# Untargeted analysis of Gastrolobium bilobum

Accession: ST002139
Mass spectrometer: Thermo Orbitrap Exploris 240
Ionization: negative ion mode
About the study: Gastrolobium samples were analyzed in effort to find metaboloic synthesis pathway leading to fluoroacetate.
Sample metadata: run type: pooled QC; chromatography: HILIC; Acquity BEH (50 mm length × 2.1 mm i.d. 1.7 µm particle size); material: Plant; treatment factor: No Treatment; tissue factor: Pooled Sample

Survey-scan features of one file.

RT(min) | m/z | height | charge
2.60 | 187.889 | 3.7e4 | -
2.61 | 326.830 | 1.8e5 | -
2.61 | 108.936 | 6.7e4 | -
2.61 | 174.865 | 7.7e4 | -
2.61 | 204.085 | 4.2e4 | -
2.62 | 170.871 | 4.9e5 | -
2.62 | 207.919 | 3.1e5 | -
2.62 | 191.932 | 7.3e4 | -
2.62 | 227.058 | 4.9e4 | -
2.62 | 320.886 | 5.1e5 | -
2.62 | 66.010 | 1.3e5 | -
2.62 | 68.996 | 7.1e4 | -
2.62 | 79.018 | 4.3e4 | -
2.62 | 93.008 | 3.9e5 | -
2.62 | 135.042 | 5.7e4 | -
2.62 | 418.894 | 3.7e4 | -
2.62 | 134.035 | 3.7e4 | -
2.62 | 164.957 | 3.4e4 | -
2.62 | 192.890 | 3.4e4 | -
2.62 | 182.897 | 2.5e5 | -
2.63 | 155.897 | 4.0e4 | -
2.63 | 102.902 | 3.6e4 | -
2.63 | 110.934 | 3.4e4 | -
2.63 | 138.907 | 8.8e4 | -
2.63 | 100.905 | 7.6e4 | -
2.63 | 89.024 | 4.1e5 | -
2.63 | 126.881 | 1.4e5 | -
2.63 | 450.844 | 1.4e5 | -
2.63 | 434.871 | 1.1e5 | -
2.63 | 162.893 | 4.7e4 | -
2.64 | 310.880 | 3.4e4 | -
2.64 | 227.055 | 7.1e4 | -
2.64 | 321.889 | 4.2e4 | -
2.64 | 184.984 | 3.3e4 | -
2.64 | 518.832 | 7.7e4 | -
2.64 | 440.889 | 5.1e4 | -
2.65 | 128.878 | 1.0e5 | -
2.65 | 134.047 | 3.8e4 | -
2.65 | 372.902 | 1.2e5 | -
2.65 | 176.960 | 6.2e4 | -
2.65 | 191.946 | 3.5e4 | -
2.66 | 136.910 | 2.6e5 | -
2.66 | 175.959 | 1.2e5 | -
2.66 | 502.858 | 6.2e4 | -
2.66 | 178.904 | 5.3e4 | -
2.66 | 534.804 | 7.4e4 | -
2.66 | 310.858 | 5.3e4 | -
2.66 | 304.915 | 3.5e5 | -
2.66 | 242.944 | 2.4e5 | -
2.66 | 146.961 | 1.4e5 | -
2.66 | 182.999 | 5.8e4 | -
2.66 | 164.928 | 3.7e4 | -
2.66 | 168.875 | 3.6e4 | -
2.66 | 191.928 | 3.4e4 | -
2.67 | 142.897 | 7.0e4 | -
2.67 | 100.905 | 6.7e4 | -
2.67 | 224.804 | 4.8e4 | -
2.67 | 225.897 | 4.5e4 | -
2.67 | 120.032 | 2.0e5 | -
2.67 | 93.021 | 1.4e5 | -
2.67 | 172.868 | 3.4e5 | -
2.67 | 178.949 | 8.9e4 | -
2.67 | 80.002 | 3.4e4 | -
2.68 | 310.931 | 7.8e4 | -
2.68 | 227.058 | 5.8e4 | -
2.68 | 226.927 | 7.8e4 | -
2.69 | 134.047 | 4.1e4 | -
2.69 | 176.952 | 3.6e4 | -
2.70 | 87.009 | 1.1e5 | -
2.70 | 456.861 | 7.7e4 | -
2.71 | 204.085 | 4.1e4 | -
2.71 | 80.002 | 3.9e4 | -
2.71 | 93.021 | 1.5e5 | -
2.71 | 66.010 | 1.1e5 | -
2.71 | 68.996 | 7.6e4 | -
2.71 | 310.880 | 3.3e4 | -
2.73 | 203.082 | 4.9e5 | -
2.73 | 120.032 | 1.9e5 | -
2.73 | 68.002 | 1.1e5 | -
2.73 | 182.980 | 6.6e4 | -
2.73 | 248.909 | 4.0e4 | -
2.73 | 93.008 | 3.9e5 | -
2.73 | 146.035 | 5.3e4 | -
2.73 | 466.816 | 1.2e5 | -
2.73 | 208.917 | 3.6e4 | -
2.75 | 96.020 | 3.8e4 | -
2.75 | 100.905 | 7.2e4 | -
2.75 | 68.996 | 6.2e4 | -
2.76 | 182.978 | 8.0e4 | -
2.77 | 203.082 | 5.0e5 | -
2.77 | 91.000 | 3.2e5 | -
2.77 | 182.999 | 6.4e4 | -
2.77 | 394.840 | 3.8e4 | -
2.78 | 91.024 | 4.5e4 | -
2.78 | 227.060 | 8.4e4 | -
2.79 | 87.009 | 9.4e4 | -
2.79 | 91.012 | 4.3e4 | -
2.79 | 79.018 | 4.9e4 | -
2.79 | 80.002 | 3.7e4 | -
2.80 | 160.038 | 4.6e4 | -
2.80 | 68.996 | 7.5e4 | -
2.80 | 180.862 | 5.2e4 | -
2.81 | 68.996 | 6.5e4 | -
2.83 | 145.039 | 4.6e4 | -
2.83 | 134.035 | 3.6e4 | -
2.83 | 121.039 | 3.6e4 | -
2.83 | 100.905 | 6.3e4 | -
2.85 | 187.942 | 3.7e4 | -
2.85 | 68.996 | 7.6e4 | -
2.85 | 135.043 | 4.5e4 | -
2.85 | 178.865 | 4.1e4 | -
2.85 | 118.016 | 4.0e4 | -
2.86 | 232.932 | 3.4e4 | -
2.86 | 334.864 | 6.9e4 | -
2.87 | 298.835 | 3.7e4 | -
2.88 | 188.933 | 1.4e5 | -
2.88 | 389.861 | 3.4e4 | -
2.88 | 271.166 | 3.4e4 | -
2.89 | 472.782 | 3.4e4 | -
2.89 | 68.996 | 8.8e4 | -
2.89 | 192.890 | 3.5e4 | -
2.89 | 256.946 | 3.4e4 | -
2.89 | 102.949 | 1.4e5 | -
2.90 | 93.008 | 3.7e5 | -
2.90 | 100.905 | 6.0e4 | -
2.90 | 89.024 | 4.3e5 | -
2.90 | 188.888 | 4.1e4 | -
2.91 | 342.825 | 5.2e4 | -
2.91 | 336.859 | 4.4e5 | -
2.91 | 120.032 | 1.9e5 | -
2.91 | 163.929 | 8.3e4 | -
2.91 | 93.008 | 3.8e5 | -
2.91 | 183.001 | 5.4e4 | -
2.91 | 389.862 | 4.6e4 | -
2.91 | 208.977 | 5.0e4 | -
2.92 | 112.999 | 3.8e4 | -
2.92 | 227.054 | 5.7e4 | -
2.92 | 202.961 | 3.7e4 | -
2.93 | 179.981 | 4.8e4 | -
2.93 | 152.979 | 2.7e5 | -
2.93 | 87.009 | 1.1e5 | -
2.93 | 100.905 | 5.3e4 | -
2.93 | 239.903 | 4.1e4 | -
2.93 | 353.849 | 6.2e4 | -
2.94 | 210.950 | 8.6e4 | -
2.94 | 231.955 | 5.7e4 | -
2.94 | 136.984 | 4.9e4 | -
2.94 | 195.895 | 3.7e4 | -
2.94 | 120.032 | 2.2e5 | -
2.94 | 306.938 | 1.6e5 | -
2.94 | 68.996 | 7.7e4 | -
2.94 | 144.943 | 7.0e4 | -
2.94 | 316.801 | 4.5e4 | -
2.94 | 96.020 | 4.0e4 | -
2.94 | 150.983 | 3.6e4 | -
2.94 | 204.085 | 3.4e4 | -
2.94 | 228.960 | 2.0e5 | -
2.94 | 182.978 | 1.1e5 | -
2.94 | 192.933 | 4.3e4 | -
2.94 | 324.835 | 3.6e4 | -
2.94 | 212.882 | 3.6e4 | -
2.94 | 224.909 | 1.4e5 | -
2.94 | 258.951 | 1.2e5 | -
2.94 | 308.864 | 7.8e4 | -
2.94 | 182.999 | 7.7e4 | -
2.94 | 128.975 | 6.6e4 | -
2.94 | 307.856 | 6.3e4 | -
2.95 | 154.974 | 4.9e5 | -
2.95 | 68.996 | 9.2e4 | -
2.95 | 207.931 | 4.9e4 | -
2.95 | 155.897 | 3.4e4 | -
2.95 | 181.977 | 1.1e5 | -
2.95 | 184.950 | 7.7e4 | -
2.95 | 225.897 | 6.1e4 | -
2.95 | 328.827 | 7.0e4 | -
2.96 | 93.008 | 4.2e5 | -
2.96 | 207.976 | 1.2e5 | -
2.96 | 257.955 | 7.5e4 | -
2.96 | 89.024 | 4.8e5 | -
2.96 | 138.907 | 6.7e4 | -
2.96 | 285.909 | 6.5e4 | -
2.96 | 280.938 | 8.7e4 | -
2.96 | 482.789 | 6.3e4 | -
2.96 | 100.905 | 6.2e4 | -
2.96 | 394.840 | 3.6e4 | -
2.97 | 235.926 | 2.2e5 | -
2.97 | 210.884 | 4.9e4 | -
2.97 | 232.932 | 3.9e4 | -
2.97 | 93.008 | 4.3e5 | -
2.97 | 214.880 | 9.5e4 | -
2.97 | 232.952 | 7.2e4 | -
2.97 | 164.928 | 4.9e4 | -
2.97 | 229.874 | 4.4e4 | -
2.97 | 275.880 | 4.3e4 | -
2.98 | 93.021 | 1.5e5 | -
2.98 | 68.002 | 9.1e4 | -
2.98 | 146.035 | 6.1e4 | -
2.98 | 187.942 | 4.5e4 | -
2.98 | 80.002 | 3.9e4 | -
2.98 | 89.024 | 4.7e5 | -
2.98 | 197.890 | 4.7e5 | -
2.98 | 96.020 | 5.1e4 | -
2.98 | 204.957 | 2.0e5 | -
2.98 | 289.937 | 1.6e5 | -
2.98 | 100.905 | 5.9e4 | -
2.98 | 199.887 | 1.5e5 | -
2.98 | 87.009 | 1.1e5 | -
2.98 | 163.025 | 8.6e4 | -
2.98 | 138.860 | 7.1e4 | -
2.98 | 230.766 | 5.5e4 | -
2.99 | 75.009 | 1.6e5 | -
2.99 | 184.993 | 6.9e4 | -
2.99 | 340.836 | 6.9e4 | -
2.99 | 256.964 | 3.7e4 | -
2.99 | 153.900 | 1.0e5 | -
2.99 | 296.982 | 2.2e5 | -
2.99 | 166.994 | 6.9e4 | -
2.99 | 227.054 | 4.9e4 | -
2.99 | 203.082 | 4.9e5 | -
2.99 | 66.010 | 1.0e5 | -
2.99 | 337.861 | 5.5e4 | -
2.99 | 346.978 | 4.7e4 | -
2.99 | 160.038 | 4.0e4 | -
2.99 | 357.924 | 3.6e4 | -
3.00 | 80.975 | 9.6e4 | -
3.00 | 316.801 | 4.1e4 | -
3.00 | 132.992 | 4.2e5 | -
3.00 | 234.761 | 5.8e4 | -
3.00 | 219.015 | 5.1e4 | -
3.00 | 258.959 | 3.9e4 | -
3.01 | 68.996 | 1.1e5 | -
3.01 | 100.905 | 4.3e4 | -
3.01 | 144.992 | 3.4e4 | -
3.01 | 394.840 | 3.3e4 | -
3.01 | 183.992 | 3.9e5 | -
3.01 | 216.877 | 3.4e4 | -
3.02 | 68.996 | 1.1e5 | -
3.02 | 128.878 | 8.7e4 | -
3.02 | 183.001 | 7.3e4 | -
3.02 | 254.939 | 4.3e4 | -
3.02 | 190.888 | 3.4e4 | -
3.02 | 89.024 | 5.1e5 | -
3.02 | 178.957 | 6.1e4 | -
3.02 | 191.855 | 5.6e4 | -
3.03 | 189.858 | 2.2e5 | -
3.03 | 118.993 | 1.2e5 | -
3.04 | 100.905 | 4.9e4 | -
3.04 | 118.016 | 3.8e4 | -
3.04 | 66.010 | 1.0e5 | -
3.04 | 476.776 | 5.2e4 | -
3.04 | 134.035 | 3.6e4 | -
3.04 | 121.039 | 3.4e4 | -
3.04 | 386.841 | 1.9e5 | -
3.04 | 410.812 | 5.2e4 | -
3.04 | 96.970 | 1.1e5 | -
3.04 | 210.898 | 3.4e4 | -
3.05 | 226.927 | 3.6e4 | -
3.05 | 68.996 | 9.7e4 | -
3.06 | 210.984 | 5.8e4 | -
3.06 | 96.020 | 5.5e4 | -
3.06 | 135.042 | 3.6e4 | -
3.06 | 168.876 | 3.6e4 | -
3.06 | 68.002 | 9.8e4 | -
3.06 | 204.085 | 5.3e4 | -
3.06 | 121.039 | 3.5e4 | -
3.06 | 328.827 | 3.9e4 | -
3.06 | 310.858 | 3.6e4 | -
3.06 | 384.846 | 3.5e4 | -
3.08 | 227.059 | 8.9e4 | -
3.08 | 87.009 | 1.3e5 | -
3.08 | 182.980 | 7.3e4 | -
3.08 | 376.812 | 5.1e4 | -
3.08 | 404.846 | 1.1e5 | -
3.08 | 112.999 | 3.4e4 | -
3.09 | 68.996 | 8.6e4 | -
3.09 | 234.832 | 3.4e4 | -
3.09 | 203.082 | 5.2e5 | -
3.09 | 196.894 | 9.6e4 | -
3.09 | 400.857 | 4.3e4 | -
3.09 | 80.002 | 4.2e4 | -
3.09 | 242.900 | 3.9e4 | -
3.09 | 145.039 | 3.3e4 | -
3.10 | 170.833 | 4.7e4 | -
3.10 | 113.989 | 8.9e4 | -
3.11 | 182.999 | 7.2e4 | -
3.11 | 168.836 | 3.7e4 | -
3.11 | 256.921 | 3.6e4 | -
3.11 | 68.996 | 1.0e5 | -
3.12 | 218.965 | 4.8e4 | -
3.12 | 100.905 | 4.3e4 | -
3.12 | 227.054 | 5.2e4 | -
3.12 | 230.998 | 5.6e4 | -
3.12 | 203.074 | 3.4e4 | -
3.12 | 96.020 | 3.4e4 | -
3.13 | 120.032 | 2.0e5 | -
3.13 | 540.821 | 5.9e4 | -
3.13 | 145.039 | 3.8e4 | -
3.13 | 121.016 | 3.7e4 | -
3.13 | 264.882 | 7.9e4 | -
3.14 | 96.970 | 9.4e4 | -
3.14 | 408.823 | 9.0e4 | -
3.14 | 226.966 | 3.8e4 | -
3.14 | 100.905 | 3.5e4 | -
3.15 | 472.834 | 1.4e5 | -
3.15 | 87.009 | 1.1e5 | -
3.15 | 227.054 | 4.2e4 | -
3.16 | 93.008 | 4.2e5 | -
3.16 | 182.985 | 1.6e5 | -
3.17 | 89.024 | 4.5e5 | -
3.17 | 182.999 | 6.9e4 | -
3.17 | 227.057 | 6.9e4 | -
3.18 | 135.043 | 6.9e4 | -
3.18 | 324.908 | 4.1e4 | -
3.18 | 68.996 | 8.8e4 | -
3.18 | 182.978 | 7.1e4 | -
3.18 | 258.916 | 3.8e5 | -
3.18 | 410.812 | 3.6e4 | -
3.19 | 182.999 | 6.4e4 | -
3.19 | 82.029 | 3.9e4 | -
3.20 | 87.009 | 1.2e5 | -
3.20 | 400.857 | 4.8e4 | -
3.20 | 342.877 | 3.3e4 | -
3.20 | 191.932 | 4.7e4 | -
3.20 | 160.038 | 4.4e4 | -
3.20 | 93.021 | 1.6e5 | -
3.21 | 226.801 | 4.2e4 | -
3.21 | 117.021 | 3.4e4 | -
3.21 | 310.931 | 1.0e5 | -
3.22 | 271.166 | 3.4e4 | -
3.22 | 68.996 | 8.4e4 | -
3.23 | 100.905 | 3.5e4 | -
3.23 | 227.055 | 7.6e4 | -
3.23 | 146.035 | 6.6e4 | -
3.23 | 327.906 | 3.8e4 | -
3.23 | 134.047 | 3.5e4 | -
3.23 | 79.018 | 3.3e4 | -
3.24 | 182.999 | 5.8e4 | -
3.24 | 80.002 | 5.2e4 | -
3.24 | 378.918 | 6.4e4 | -
3.24 | 530.866 | 3.7e4 | -
3.24 | 182.978 | 6.6e4 | -
3.24 | 310.887 | 3.4e4 | -
3.25 | 68.996 | 7.2e4 | -
3.25 | 332.869 | 7.8e4 | -
3.25 | 318.872 | 3.4e4 | -
3.25 | 248.887 | 7.8e4 | -
3.25 | 200.986 | 3.4e4 | -
3.26 | 153.900 | 3.5e4 | -
3.27 | 394.891 | 2.6e5 | 1
3.27 | 182.985 | 1.1e5 | -
3.27 | 147.019 | 4.9e4 | -
3.27 | 462.805 | 3.4e4 | -
3.27 | 259.044 | 4.2e4 | -
3.28 | 227.059 | 5.1e4 | -
3.28 | 326.903 | 3.7e5 | -
3.28 | 328.905 | 3.5e4 | -
3.28 | 230.766 | 3.4e4 | -
3.29 | 280.989 | 3.8e4 | -
3.30 | 191.855 | 3.4e4 | -
3.30 | 68.996 | 8.5e4 | -
3.31 | 100.905 | 5.5e4 | -
3.31 | 68.996 | 8.3e4 | -
3.32 | 164.957 | 1.0e5 | -
3.32 | 238.870 | 3.8e4 | -
3.32 | 343.894 | 6.7e4 | -
3.33 | 316.875 | 9.4e4 | -
3.33 | 144.992 | 3.5e4 | -
3.33 | 145.039 | 3.4e4 | -
3.33 | 89.024 | 4.2e5 | -
3.33 | 411.881 | 7.1e4 | -
3.34 | 93.008 | 4.0e5 | -
3.34 | 462.878 | 7.4e4 | -
3.35 | 275.906 | 6.5e4 | -
3.35 | 452.850 | 4.0e4 | -
3.35 | 191.056 | 3.8e5 | -
3.35 | 68.996 | 8.6e4 | -
3.35 | 254.926 | 6.8e4 | -
3.35 | 342.877 | 3.7e4 | -
3.35 | 332.922 | 3.5e4 | -
3.35 | 155.874 | 1.4e5 | -
3.36 | 276.034 | 1.3e5 | -
3.36 | 436.879 | 4.1e4 | -
3.36 | 384.862 | 7.9e4 | -
3.36 | 192.059 | 4.3e4 | -
3.36 | 479.868 | 3.4e4 | -
3.37 | 232.945 | 1.0e5 | -
3.37 | 80.002 | 5.1e4 | -
3.37 | 322.914 | 4.6e4 | -
3.37 | 182.999 | 4.0e4 | -
3.38 | 452.923 | 4.7e4 | -
3.38 | 227.054 | 4.3e4 | -
3.39 | 172.958 | 4.0e4 | -
3.39 | 386.859 | 3.5e4 | -
3.39 | 248.960 | 3.5e5 | 1
3.39 | 384.935 | 9.4e4 | -
3.39 | 157.872 | 8.1e4 | -
3.39 | 227.060 | 4.4e4 | -
3.40 | 237.871 | 3.8e4 | -
3.40 | 91.000 | 3.2e5 | -
3.40 | 247.960 | 8.9e4 | -
